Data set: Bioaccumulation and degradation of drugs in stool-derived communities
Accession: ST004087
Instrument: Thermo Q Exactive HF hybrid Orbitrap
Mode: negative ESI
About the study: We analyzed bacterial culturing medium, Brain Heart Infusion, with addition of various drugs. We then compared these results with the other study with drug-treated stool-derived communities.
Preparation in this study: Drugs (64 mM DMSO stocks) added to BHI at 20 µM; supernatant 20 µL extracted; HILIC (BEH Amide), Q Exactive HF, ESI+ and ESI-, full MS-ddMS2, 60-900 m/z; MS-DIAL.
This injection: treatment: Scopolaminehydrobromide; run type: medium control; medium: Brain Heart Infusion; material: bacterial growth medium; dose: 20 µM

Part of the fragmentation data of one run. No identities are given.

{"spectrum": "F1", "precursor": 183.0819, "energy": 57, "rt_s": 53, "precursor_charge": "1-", "masses": [64.069, 139.039, 139.092, 183.082], "heights": [309, 354, 9809, 9999]}

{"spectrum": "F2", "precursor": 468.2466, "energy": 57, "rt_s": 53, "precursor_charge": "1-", "masses": [62.826, 82.763, 105.364, 147.066, 186.452, 207.202, 213.536, 241.119, 246.613], "heights": [8861, 9457, 9799, 9999, 9638, 9311, 8788, 9921, 9403]}

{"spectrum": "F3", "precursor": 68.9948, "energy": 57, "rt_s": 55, "masses": [50.372, 68.995], "heights": [323, 9999]}

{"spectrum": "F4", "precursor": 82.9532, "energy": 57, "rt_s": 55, "masses": [66.958, 75.085, 82.953], "heights": [1262, 61, 9999]}

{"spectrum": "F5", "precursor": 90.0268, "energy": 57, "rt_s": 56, "masses": [52.192, 56.778, 70.272, 70.875, 90.027], "heights": [403, 411, 382, 373, 9999]}

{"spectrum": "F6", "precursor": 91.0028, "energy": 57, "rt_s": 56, "masses": [61.566, 66.638, 68.683], "heights": [8377, 9999, 9377]}

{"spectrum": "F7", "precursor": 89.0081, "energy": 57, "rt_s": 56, "masses": [56.623, 71.013, 87.008], "heights": [4363, 8958, 9999]}

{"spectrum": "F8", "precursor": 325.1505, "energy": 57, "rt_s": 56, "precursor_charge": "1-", "masses": [89.023, 128.144, 165.022, 242.022], "heights": [9999, 1385, 1409, 1482]}

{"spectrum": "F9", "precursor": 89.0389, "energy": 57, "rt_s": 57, "masses": [71.013, 86.009, 87.008], "heights": [9999, 5147, 6861]}

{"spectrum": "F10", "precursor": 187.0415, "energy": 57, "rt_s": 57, "masses": [71.013, 115.020, 116.995, 142.963, 187.041], "heights": [381, 7299, 180, 170, 9999]}

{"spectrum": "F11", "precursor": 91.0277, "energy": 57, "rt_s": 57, "masses": [72.326, 91.028], "heights": [762, 9999]}

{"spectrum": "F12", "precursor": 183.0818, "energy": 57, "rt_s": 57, "masses": [58.048, 112.985, 139.092, 183.082], "heights": [816, 1450, 9115, 9999]}

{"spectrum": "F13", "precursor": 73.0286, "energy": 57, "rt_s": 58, "masses": [55.515, 61.910, 67.382, 73.029], "heights": [137, 150, 141, 9999]}

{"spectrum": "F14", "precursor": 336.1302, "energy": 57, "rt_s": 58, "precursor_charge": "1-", "masses": [61.009, 73.028, 89.959, 117.019, 154.963, 268.712], "heights": [2778, 5873, 2539, 9999, 2529, 2946]}

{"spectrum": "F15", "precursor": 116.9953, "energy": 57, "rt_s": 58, "masses": [73.029, 99.008], "heights": [9999, 1035]}

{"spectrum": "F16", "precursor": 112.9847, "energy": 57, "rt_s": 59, "masses": [68.995, 112.985], "heights": [9999, 394]}

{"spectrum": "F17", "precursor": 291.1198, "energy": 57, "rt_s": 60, "masses": [73.029, 79.956, 117.018, 133.924, 247.109], "heights": [3435, 5966, 9999, 3005, 3996]}

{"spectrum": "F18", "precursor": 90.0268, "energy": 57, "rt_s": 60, "masses": [62.661, 90.027], "heights": [485, 9999]}

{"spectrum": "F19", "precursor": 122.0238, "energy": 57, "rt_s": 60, "masses": [122.024], "heights": [9999]}

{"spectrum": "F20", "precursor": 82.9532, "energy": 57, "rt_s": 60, "masses": [66.958, 82.953], "heights": [1208, 9999]}

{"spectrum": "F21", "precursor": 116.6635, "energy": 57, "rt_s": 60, "masses": [64.728, 69.502, 73.029, 76.821, 81.911], "heights": [6821, 6635, 9999, 6313, 5502]}

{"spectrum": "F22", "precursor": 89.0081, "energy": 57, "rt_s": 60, "masses": [54.042, 68.025, 71.013], "heights": [5416, 5638, 9999]}

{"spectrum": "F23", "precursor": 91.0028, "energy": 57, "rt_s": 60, "masses": [56.043, 57.235, 82.146], "heights": [9055, 9999, 8556]}

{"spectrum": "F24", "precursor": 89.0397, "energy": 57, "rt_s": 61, "masses": [71.013], "heights": [9999]}

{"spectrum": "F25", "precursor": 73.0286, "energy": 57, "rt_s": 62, "masses": [66.918, 73.029], "heights": [221, 9999]}

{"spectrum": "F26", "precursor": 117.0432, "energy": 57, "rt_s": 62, "masses": [73.029, 99.008], "heights": [9999, 1064]}

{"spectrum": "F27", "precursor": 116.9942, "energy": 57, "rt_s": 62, "masses": [64.352, 73.029, 99.008], "heights": [210, 9999, 680]}

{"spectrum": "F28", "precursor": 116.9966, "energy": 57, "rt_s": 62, "masses": [73.029, 99.008], "heights": [9999, 995]}

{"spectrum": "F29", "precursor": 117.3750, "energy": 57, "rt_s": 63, "masses": [73.029, 99.008], "heights": [9999, 1074]}

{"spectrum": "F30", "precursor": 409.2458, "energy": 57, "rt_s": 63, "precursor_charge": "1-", "masses": [63.064, 138.956, 178.873, 213.124, 308.038, 409.246], "heights": [2226, 2026, 2013, 3005, 2064, 9999]}

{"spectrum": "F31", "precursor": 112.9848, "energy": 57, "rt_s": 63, "masses": [68.995, 112.984], "heights": [9999, 406]}

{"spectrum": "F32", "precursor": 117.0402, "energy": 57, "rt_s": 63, "masses": [73.029, 99.008], "heights": [9999, 951]}

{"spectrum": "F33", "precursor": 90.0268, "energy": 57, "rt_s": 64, "masses": [51.927, 66.032, 66.281, 66.670, 78.615, 85.637, 87.141, 90.027], "heights": [640, 599, 616, 632, 666, 710, 716, 9999]}

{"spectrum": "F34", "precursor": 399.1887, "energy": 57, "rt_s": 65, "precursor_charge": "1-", "masses": [50.802, 52.063, 75.822, 124.588, 130.087], "heights": [4255, 4638, 5234, 5102, 9999]}

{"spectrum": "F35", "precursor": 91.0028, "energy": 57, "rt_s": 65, "masses": [50.527, 51.776, 59.783, 71.363, 79.900], "heights": [7565, 7473, 7109, 6316, 9999]}

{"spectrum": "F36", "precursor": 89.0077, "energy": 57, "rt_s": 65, "masses": [51.141, 71.013, 87.008], "heights": [4689, 9999, 7676]}

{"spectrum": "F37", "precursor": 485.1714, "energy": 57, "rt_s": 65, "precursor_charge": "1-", "masses": [75.727, 76.167, 81.755, 113.505, 148.295, 148.365, 234.055, 302.555], "heights": [6464, 6694, 7143, 7641, 7289, 6367, 7094, 9999]}

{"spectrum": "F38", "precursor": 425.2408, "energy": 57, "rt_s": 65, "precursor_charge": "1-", "masses": [86.979, 179.199, 213.124, 258.971, 283.252, 425.241], "heights": [2656, 3642, 4663, 2810, 2702, 9999]}

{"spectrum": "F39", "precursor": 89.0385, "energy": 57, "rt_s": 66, "masses": [56.915, 71.013, 71.894, 87.007], "heights": [8931, 8593, 9228, 9999]}

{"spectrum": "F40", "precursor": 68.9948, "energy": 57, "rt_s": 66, "masses": [54.476, 68.995], "heights": [500, 9999]}

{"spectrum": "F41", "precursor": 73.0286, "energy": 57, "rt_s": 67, "masses": [56.391, 59.266, 73.029], "heights": [293, 318, 9999]}

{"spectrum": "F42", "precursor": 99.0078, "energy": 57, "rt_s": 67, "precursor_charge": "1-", "masses": [92.021, 99.008], "heights": [4023, 9999]}

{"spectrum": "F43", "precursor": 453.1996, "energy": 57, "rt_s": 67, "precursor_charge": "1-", "masses": [121.153, 137.087, 152.872, 225.088, 227.103, 279.713], "heights": [3698, 3715, 4277, 5976, 9999, 3960]}

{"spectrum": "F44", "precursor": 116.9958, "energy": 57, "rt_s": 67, "masses": [73.029, 99.008, 99.925], "heights": [9999, 1103, 370]}

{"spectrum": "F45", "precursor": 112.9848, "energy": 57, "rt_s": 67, "masses": [68.995, 112.985], "heights": [9999, 422]}

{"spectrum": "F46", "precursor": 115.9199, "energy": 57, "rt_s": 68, "masses": [64.238, 79.666, 91.212, 99.925, 115.920], "heights": [778, 749, 887, 8344, 9999]}

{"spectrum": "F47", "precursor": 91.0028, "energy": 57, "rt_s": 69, "masses": [78.385, 89.400], "heights": [9999, 9818]}

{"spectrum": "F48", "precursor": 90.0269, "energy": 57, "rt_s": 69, "masses": [57.529, 62.316, 90.027], "heights": [1268, 1230, 9999]}

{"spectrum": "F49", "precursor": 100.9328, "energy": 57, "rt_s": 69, "masses": [52.385, 62.742, 66.241, 67.170, 69.217, 71.596, 75.822, 100.933], "heights": [4107, 3820, 4150, 3636, 3913, 3775, 3790, 9999]}

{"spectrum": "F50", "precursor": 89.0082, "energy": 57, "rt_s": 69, "masses": [53.777, 71.013], "heights": [4589, 9999]}

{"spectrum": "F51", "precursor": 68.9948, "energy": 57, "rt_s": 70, "masses": [56.455, 58.099, 61.575, 66.070, 68.995], "heights": [560, 614, 600, 494, 9999]}

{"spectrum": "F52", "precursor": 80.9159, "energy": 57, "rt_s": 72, "masses": [71.924, 80.916], "heights": [58, 9999]}

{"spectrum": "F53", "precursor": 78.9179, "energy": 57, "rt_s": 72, "masses": [63.944, 78.918], "heights": [65, 9999]}

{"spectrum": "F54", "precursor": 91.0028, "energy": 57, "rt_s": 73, "masses": [58.514, 63.421, 70.834, 80.740, 84.019], "heights": [9999, 9115, 9687, 8427, 9872]}

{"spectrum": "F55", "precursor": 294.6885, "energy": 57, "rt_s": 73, "masses": [58.026, 78.918, 80.916, 294.689], "heights": [268, 9076, 5385, 9999]}

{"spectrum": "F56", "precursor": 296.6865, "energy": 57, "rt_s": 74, "masses": [78.918, 80.916, 104.944, 172.196, 181.097, 296.687], "heights": [3608, 7250, 242, 286, 587, 9999]}

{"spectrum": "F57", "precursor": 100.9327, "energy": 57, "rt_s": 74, "masses": [90.133, 92.438, 96.113, 100.933], "heights": [3790, 3773, 3724, 9999]}

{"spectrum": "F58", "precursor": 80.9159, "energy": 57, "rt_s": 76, "masses": [80.916], "heights": [9999]}

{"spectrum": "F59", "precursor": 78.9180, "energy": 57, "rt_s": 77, "masses": [78.918], "heights": [9999]}

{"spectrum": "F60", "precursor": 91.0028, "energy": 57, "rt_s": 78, "masses": [54.833, 60.506, 71.022, 78.213], "heights": [9291, 9237, 9281, 9999]}
